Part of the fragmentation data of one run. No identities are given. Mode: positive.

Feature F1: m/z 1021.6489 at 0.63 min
peaks = [(101.0046, 38), (104.9223, 46), (485.5690, 22), (701.4946, 26), (707.6968, 29), (708.6290, 24), (761.6000, 15), (770.9549, 28), (812.7652, 16), (848.6031, 30), (863.0834, 31), (923.7352, 16), (943.9843, 100), (944.9771, 43), (945.5848, 7), (946.9808, 24)]

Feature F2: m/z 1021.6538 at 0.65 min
peaks = [(192.1427, 5), (257.1058, 10), (496.8174, 44), (666.2366, 51), (686.5551, 5), (733.6794, 25), (749.1784, 38), (824.6110, 45), (848.6794, 19), (848.7258, 24), (860.6713, 19), (925.4126, 18), (943.4879, 20), (943.9973, 100), (944.8272, 9), (944.9675, 25), (945.9960, 29), (946.4062, 33)]

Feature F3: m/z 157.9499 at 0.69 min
peaks = [(106.9998, 82), (115.9647, 100), (116.0033, 87), (125.0075, 88), (130.0644, 77), (133.9817, 63), (150.9572, 50)]

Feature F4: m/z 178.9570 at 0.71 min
peaks = [(101.0052, 100), (105.0713, 46), (132.0124, 32), (145.0975, 5), (175.9939, 54)]

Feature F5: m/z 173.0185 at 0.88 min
peaks = [(111.0058, 100), (138.9664, 70), (139.0743, 51), (146.0772, 70), (148.0394, 47), (156.0316, 53)]

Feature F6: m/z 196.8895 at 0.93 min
peaks = [(106.9916, 100), (108.0213, 48), (116.9743, 44), (120.9598, 21), (132.9356, 36), (133.0388, 56), (134.9578, 46), (138.9604, 47), (162.9382, 37), (164.9335, 47), (174.9773, 25), (183.8717, 5), (186.8605, 34)]

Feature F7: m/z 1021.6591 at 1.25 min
peaks = [(101.0048, 15), (205.0632, 42), (290.1041, 29), (403.8512, 8), (471.8968, 26), (527.8350, 18), (650.8032, 4), (653.5936, 24), (751.5453, 8), (776.7035, 10), (781.7870, 4), (925.8618, 8), (943.9839, 100), (945.0187, 18), (945.1892, 7)]

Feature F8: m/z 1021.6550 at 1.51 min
peaks = [(101.0070, 34), (107.9718, 31), (250.1834, 26), (304.8324, 24), (439.1095, 13), (683.7762, 32), (695.6779, 28), (799.6056, 39), (815.7596, 26), (827.9011, 16), (844.6609, 31), (929.6866, 18), (936.5809, 18), (943.9984, 100), (944.0572, 15), (944.9563, 25), (945.5009, 10), (947.4480, 39)]

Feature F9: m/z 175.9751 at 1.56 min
peaks = [(96.9362, 32), (106.9959, 44), (116.9293, 48), (120.9556, 50), (130.0363, 43), (130.0715, 59), (138.9525, 100), (148.0389, 78), (151.0088, 22), (155.0192, 54)]

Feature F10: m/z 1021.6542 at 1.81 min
peaks = [(107.9697, 36), (374.8269, 22), (480.9235, 22), (488.7372, 29), (506.5670, 26), (536.8581, 40), (538.8428, 31), (549.8478, 38), (596.8945, 37), (597.8966, 29), (650.0518, 26), (694.8173, 58), (696.9752, 29), (700.7002, 23), (704.9846, 26), (943.9426, 23), (943.9966, 100), (945.6478, 22)]

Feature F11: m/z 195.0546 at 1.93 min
peaks = [(132.9611, 28), (148.0398, 100), (150.0980, 18), (160.0678, 41), (174.9792, 13)]

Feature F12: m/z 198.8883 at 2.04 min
peaks = [(115.9821, 40), (120.0314, 52), (120.9403, 43), (138.9612, 60), (139.9515, 50), (152.9521, 55), (156.9615, 36), (174.9728, 100)]

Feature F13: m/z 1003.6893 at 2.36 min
peaks = [(139.9090, 19), (378.9534, 30), (440.8671, 35), (523.7548, 14), (594.0824, 41), (652.6829, 9), (748.8911, 32), (787.1576, 5), (803.6628, 24), (916.7816, 5), (919.9421, 29), (943.9857, 100), (944.0572, 28), (945.0236, 31), (946.0028, 32)]

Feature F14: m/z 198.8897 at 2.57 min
peaks = [(103.9402, 53), (138.9478, 48), (143.0314, 38), (156.9667, 57), (157.9695, 49), (174.9721, 100)]

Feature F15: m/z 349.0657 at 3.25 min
peaks = [(136.0888, 70), (147.0630, 72), (160.0324, 65), (182.0011, 65), (188.8631, 52), (190.8980, 80), (197.9830, 80), (220.8752, 78), (244.0950, 35), (250.0546, 8), (252.9109, 100), (311.1897, 50)]

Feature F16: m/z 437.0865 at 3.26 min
peaks = [(208.8999, 98), (235.0326, 68), (264.8770, 100), (303.0041, 85)]

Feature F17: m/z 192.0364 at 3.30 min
peaks = [(106.0671, 80), (107.0655, 32), (116.9270, 26), (118.0683, 20), (134.0619, 100), (139.0675, 25), (148.0808, 28), (149.0832, 61), (150.0912, 51), (164.0734, 19), (174.0929, 19), (181.0762, 34), (182.0789, 28), (190.0931, 25)]

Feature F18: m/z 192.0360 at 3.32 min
peaks = [(103.0513, 60), (106.0663, 68), (108.0856, 75), (134.0571, 100), (134.9789, 52), (146.1063, 48), (150.0943, 63), (151.0846, 15), (181.0726, 59)]

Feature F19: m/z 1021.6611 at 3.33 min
peaks = [(187.0540, 34), (294.9514, 41), (465.5626, 47), (552.8857, 43), (602.1675, 24), (670.7966, 30), (694.8280, 23), (708.8265, 43), (737.7885, 39), (762.7611, 36), (764.7357, 29), (789.7930, 25), (818.4396, 29), (829.9987, 24), (864.6940, 33), (876.7106, 34), (943.9916, 100), (944.9785, 23)]

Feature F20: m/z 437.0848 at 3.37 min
peaks = [(173.1304, 79), (181.0651, 42), (187.0375, 70), (214.1853, 58), (238.1089, 54), (256.9655, 54), (270.1374, 58), (308.9185, 65), (316.8605, 74), (321.9969, 100), (339.2137, 53), (341.9501, 53), (349.1794, 56), (361.8516, 81), (375.1620, 68), (384.1276, 84), (388.8855, 44), (426.7608, 49)]

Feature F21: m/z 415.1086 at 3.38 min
peaks = [(142.0641, 43), (163.1009, 5), (174.0912, 100), (174.2241, 10), (175.1000, 28), (182.0197, 31), (214.9696, 38), (250.1078, 48), (251.1255, 57), (254.1386, 56), (266.1444, 26), (296.8273, 20), (305.3816, 40), (310.8700, 31), (335.1462, 40), (352.1833, 45), (354.2631, 44), (410.1265, 31)]

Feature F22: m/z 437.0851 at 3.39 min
peaks = [(110.0748, 60), (229.0118, 40), (232.9865, 46), (241.1219, 15), (242.1243, 48), (251.1192, 57), (256.0889, 100), (278.8689, 45), (279.0983, 65), (308.0481, 60), (315.1093, 100), (329.9580, 51), (334.9969, 71), (343.9774, 65), (353.9972, 63), (376.8409, 72), (393.1991, 60), (396.2042, 49)]

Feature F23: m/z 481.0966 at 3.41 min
peaks = [(112.9796, 86), (132.0812, 73), (136.0749, 71), (252.9995, 86), (257.0966, 69), (269.0952, 90), (278.0953, 100), (280.9836, 96), (288.0975, 88), (302.9487, 67), (336.2478, 73), (360.7775, 63), (378.8219, 53), (385.9635, 88), (394.3329, 53), (415.4240, 59), (437.1768, 90), (468.1774, 73)]

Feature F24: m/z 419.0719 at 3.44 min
peaks = [(97.0342, 16), (117.0691, 16), (119.0500, 16), (121.0693, 15), (135.0784, 16), (148.0760, 16), (150.0508, 14), (160.0714, 20), (162.0959, 17), (176.1052, 14), (178.0861, 15), (194.1150, 14), (216.8765, 16), (222.1059, 19), (254.1375, 100), (255.1378, 31), (272.9252, 19), (339.2249, 17)]

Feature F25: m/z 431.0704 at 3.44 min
peaks = [(131.0652, 47), (162.0884, 32), (214.1039, 35), (221.0970, 40), (240.1125, 37), (251.1214, 39), (261.9056, 36), (265.1276, 71), (267.1169, 33), (294.1487, 32), (353.1703, 34), (366.1621, 36), (381.1751, 100), (398.1876, 33), (399.2129, 32), (413.2036, 80), (414.2153, 33), (428.6544, 35)]

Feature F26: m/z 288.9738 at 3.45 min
peaks = [(99.9674, 48), (117.0368, 37), (117.0713, 45), (130.9992, 42), (135.0477, 100), (136.0516, 32), (145.0305, 35), (153.0135, 89), (153.0307, 46), (169.0641, 50), (174.9184, 41), (177.1365, 48), (178.9211, 50), (197.0588, 87), (207.0641, 44), (239.0097, 48), (243.0947, 31), (286.9331, 40)]

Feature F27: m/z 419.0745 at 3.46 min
peaks = [(109.0645, 6), (132.0795, 8), (138.0905, 7), (147.0582, 6), (147.1161, 6), (150.0579, 20), (160.0771, 14), (162.0933, 14), (178.0834, 7), (190.0810, 8), (192.1042, 10), (194.1095, 10), (222.1122, 29), (223.1179, 9), (242.1415, 6), (254.1378, 100), (255.1426, 27), (320.8554, 7)]

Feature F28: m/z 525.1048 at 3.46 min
peaks = [(224.9520, 85), (247.9347, 85), (327.0202, 93), (346.8406, 71), (354.8930, 93), (388.4582, 27), (404.8878, 71), (456.4947, 98), (465.2493, 100), (498.8474, 12), (523.2041, 54)]

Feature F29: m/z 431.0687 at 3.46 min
peaks = [(174.0965, 37), (188.0680, 32), (191.0823, 31), (202.0842, 34), (208.0923, 30), (226.1154, 28), (238.1089, 31), (240.1496, 28), (243.1165, 33), (244.8198, 31), (252.1306, 30), (265.0037, 30), (265.1385, 31), (291.1153, 35), (366.1452, 34), (381.1815, 45), (413.2076, 100), (428.3044, 42)]

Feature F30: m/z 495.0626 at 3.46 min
peaks = [(108.0794, 35), (138.0975, 38), (150.1028, 46), (151.1042, 38), (165.0871, 34), (176.0726, 40), (177.0745, 36), (178.0915, 60), (194.1150, 35), (208.0952, 35), (210.1123, 36), (222.0984, 33), (242.1306, 100), (255.1440, 35), (260.1500, 41), (340.8582, 35), (404.1772, 34), (448.9316, 38)]

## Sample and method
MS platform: maXis
Method: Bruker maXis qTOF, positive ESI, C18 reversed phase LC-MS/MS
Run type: standard
Material: natural product library compound MLS001141399
Title: NIH Natural Products Library
